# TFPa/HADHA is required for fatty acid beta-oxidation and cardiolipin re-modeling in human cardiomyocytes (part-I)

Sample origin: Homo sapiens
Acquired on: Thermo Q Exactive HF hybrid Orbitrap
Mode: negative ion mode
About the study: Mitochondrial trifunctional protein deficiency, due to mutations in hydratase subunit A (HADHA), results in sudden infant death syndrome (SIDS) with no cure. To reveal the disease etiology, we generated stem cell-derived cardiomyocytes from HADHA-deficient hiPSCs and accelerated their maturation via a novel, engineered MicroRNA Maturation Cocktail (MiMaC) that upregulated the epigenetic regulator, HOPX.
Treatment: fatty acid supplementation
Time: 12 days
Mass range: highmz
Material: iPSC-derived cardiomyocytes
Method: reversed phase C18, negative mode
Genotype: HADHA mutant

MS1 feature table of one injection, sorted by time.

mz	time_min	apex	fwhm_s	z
1702.042	3.92	9.9e4	4	1
1408.010	3.93	4.0e4	2	1
1253.753	3.93	1.0e5	3	1
1223.726	3.93	8.5e4	3	1
1284.751	3.93	2.1e4	2	1
1734.023	3.94	3.6e4	2	-
1709.976	3.94	3.0e4	5	1
1283.746	3.94	2.8e4	3	-
1735.023	3.94	3.9e4	3	-
1676.023	3.95	1.1e5	3	1
1403.830	3.95	1.0e5	3	1
1788.042	3.95	7.1e4	2	1
1726.042	3.95	4.5e4	4	1
1712.002	3.95	4.5e4	3	1
1842.007	3.95	3.3e4	4	-
1844.008	3.95	2.5e4	4	-
1877.982	3.95	2.4e4	2	1
1604.026	3.95	1.6e5	2	1
1688.008	3.95	1.3e5	3	1
1760.005	3.95	8.3e4	3	1
1493.007	3.95	8.3e4	2	1
1795.982	3.95	7.1e4	3	1
1665.018	3.95	5.8e4	4	-
1518.021	3.95	4.7e4	2	-
1902.032	3.95	4.6e4	2	1
1835.989	3.95	4.1e4	3	1
1612.988	3.95	3.4e4	3	1
1896.018	3.95	2.5e4	2	1
1520.035	3.95	2.2e4	2	-
1771.970	3.95	2.2e4	3	1
1814.015	3.96	7.5e4	3	1
1807.020	3.96	4.9e4	6	-
1610.041	3.96	4.4e4	5	-
1736.009	3.96	4.1e4	4	1
1752.054	3.96	4.0e4	3	1
1559.020	3.96	2.4e4	3	-
1553.000	3.97	1.1e5	3	-
1716.319	3.97	5.2e4	2	1
1715.765	3.97	4.1e4	2	2
1753.976	3.97	3.7e4	3	1
1717.399	3.97	2.6e4	2	1
1465.993	3.98	3.3e4	3	1
1551.994	3.98	1.3e5	3	-
1554.004	3.98	7.0e4	3	-
1574.068	3.98	5.5e4	3	1
1717.267	3.98	4.9e4	2	-
1583.026	3.98	4.4e4	2	-
1470.923	3.98	4.3e4	2	1
1448.944	3.98	3.9e4	2	1
1247.723	3.98	2.3e4	3	1
1843.006	3.98	2.8e4	3	-
1846.044	3.99	7.7e4	2	1
1663.002	3.99	5.2e4	2	1
1825.015	3.99	3.3e4	4	1
1786.027	3.99	2.8e4	3	1
1782.006	3.99	2.4e4	2	-
1641.023	4.00	1.7e5	2	1
1608.052	4.00	1.0e5	5	1
1229.753	4.00	6.0e4	2	1
1639.005	4.00	5.8e4	3	1
1849.021	4.00	5.0e4	2	1
1401.814	4.00	3.9e4	4	-
1567.010	4.00	3.5e4	4	-
1840.020	4.00	3.3e4	2	1
1585.035	4.00	3.2e4	4	-
1474.962	4.00	2.9e4	2	1
1492.006	4.00	2.7e4	3	-
1496.937	4.00	2.6e4	2	1
1748.075	4.00	2.4e4	2	-
1710.988	4.00	2.3e4	2	-
1403.830	4.00	1.5e5	2	1
1756.094	4.00	1.4e5	3	1
1578.008	4.00	8.5e4	2	1
1875.058	4.00	3.8e4	2	1
1516.007	4.00	2.3e4	2	1
1888.015	4.00	2.3e4	7	-
1872.057	4.01	1.1e5	4	1
1672.090	4.01	6.2e4	3	1
1737.065	4.01	2.5e4	2	-
1249.778	4.01	2.4e4	2	-
1812.042	4.02	3.7e4	4	1
1402.818	4.02	2.9e4	7	-
1858.041	4.02	2.7e4	3	1
1768.363	4.02	1.3e5	2	1
1728.055	4.02	1.0e5	4	1
1518.025	4.02	8.2e4	3	1
1767.701	4.02	7.7e4	2	1
1583.056	4.02	7.5e4	2	-
1223.744	4.02	6.2e4	2	1
1808.029	4.02	3.7e4	3	1
1889.026	4.02	2.5e4	3	1
1755.058	4.02	2.3e4	2	-
1209.726	4.03	1.3e5	2	1
1767.783	4.03	1.3e5	2	1
1769.309	4.03	9.9e4	3	-
1542.027	4.03	9.0e4	2	1
1874.064	4.03	8.1e4	4	-
1866.041	4.03	6.9e4	3	1
1768.845	4.03	6.6e4	1	2
1769.452	4.03	6.4e4	3	1
1555.011	4.03	4.7e4	6	1
1768.446	4.03	4.4e4	2	3
1768.302	4.03	9.2e4	3	2
1806.017	4.03	6.1e4	6	-
1848.012	4.03	3.7e4	2	-
1788.052	4.03	3.8e4	2	-
1626.059	4.05	4.1e4	2	1
1508.054	4.05	1.4e5	2	1
1640.084	4.05	1.4e5	2	1
1472.072	4.05	8.6e4	2	1
1816.071	4.05	6.9e4	2	1
1661.088	4.05	5.3e4	2	1
1458.036	4.05	3.5e4	2	1
1532.052	4.05	3.5e4	1	1
1715.033	4.06	1.3e5	3	1
1665.018	4.06	1.1e5	4	1
1584.087	4.06	9.3e4	2	1
1737.013	4.06	5.2e4	2	1
1496.071	4.06	4.8e4	2	1
1616.025	4.06	4.6e4	1	-
1687.997	4.06	4.0e4	5	-
1394.077	4.06	3.8e4	2	1
1407.020	4.06	2.9e4	2	-
1590.064	4.06	2.6e4	1	1
1408.096	4.06	7.0e4	2	1
1483.050	4.07	1.7e5	2	1
1766.057	4.07	1.5e5	4	-
1660.084	4.07	1.1e5	3	-
1433.034	4.07	1.0e5	2	1
1568.029	4.07	8.6e4	3	1
1505.032	4.07	7.6e4	2	1
1455.016	4.07	4.0e4	2	1
1849.064	4.08	2.5e4	3	-
1686.991	4.08	3.2e4	5	-
1698.085	4.08	2.5e4	3	1
1522.095	4.08	2.4e4	1	1
1671.065	4.08	1.1e5	3	-
1691.035	4.08	1.0e5	4	-
1641.018	4.08	8.4e4	3	1
1592.027	4.08	5.7e4	2	1
1713.015	4.08	5.0e4	4	1
1616.068	4.08	5.0e4	1	-
1589.998	4.08	3.1e4	3	1
1543.014	4.08	3.0e4	1	-
1611.053	4.08	2.7e4	5	1
1529.005	4.08	2.4e4	3	1
1444.042	4.08	2.2e4	2	1
1561.031	4.08	7.5e4	2	1
1580.033	4.08	6.0e4	4	-
1662.994	4.08	4.0e4	3	1
1586.033	4.08	3.7e4	5	1
1724.087	4.08	2.6e4	5	-
1459.993	4.08	2.4e4	2	1
1824.045	4.08	2.4e4	4	1
1640.016	4.08	2.3e4	1	-
1510.005	4.08	2.2e4	2	1
1652.026	4.10	3.6e4	4	-
1617.020	4.10	2.9e4	3	-
1276.799	4.10	5.0e4	3	1
1277.735	4.11	6.7e4	2	1
1275.796	4.11	6.0e4	3	-
1217.714	4.11	2.7e4	3	1
1279.736	4.12	3.7e4	3	1
1616.012	4.12	2.5e4	3	-
1243.754	4.12	7.2e4	3	1
1303.776	4.12	3.6e4	3	1
1460.041	4.13	2.6e4	3	-
1666.083	4.13	2.8e4	3	-
1584.081	4.14	1.3e5	3	1
1596.075	4.14	6.5e4	2	1
1734.111	4.14	3.4e4	3	1
1667.078	4.14	2.6e4	1	-
1498.088	4.15	1.5e5	2	1
1610.099	4.15	1.1e5	2	1
1622.092	4.15	9.5e4	2	1
1659.081	4.15	8.2e4	3	-
1570.059	4.15	7.3e4	2	-
1459.054	4.15	6.5e4	3	-
1485.069	4.15	6.2e4	3	1
1544.034	4.15	5.7e4	2	1
1494.026	4.15	5.3e4	2	1
1557.042	4.15	4.9e4	4	-
1642.078	4.15	4.3e4	1	1
1481.031	4.15	3.1e4	3	1
1460.132	4.15	1.1e5	2	1
1546.057	4.15	8.5e4	2	1
1608.053	4.15	8.2e4	3	-
1446.057	4.15	7.8e4	2	-
1648.110	4.15	6.8e4	2	1
1509.068	4.15	6.8e4	3	1
1532.044	4.15	4.0e4	4	-
1534.070	4.15	3.6e4	3	1
1463.115	4.15	3.1e4	2	1
1506.035	4.15	3.1e4	3	-
1529.105	4.15	3.0e4	2	-
1687.111	4.15	2.1e4	3	-
1436.081	4.15	3.4e4	2	-
1448.067	4.15	1.7e5	2	1
1437.074	4.15	1.1e5	2	1
1562.102	4.15	9.8e4	3	1
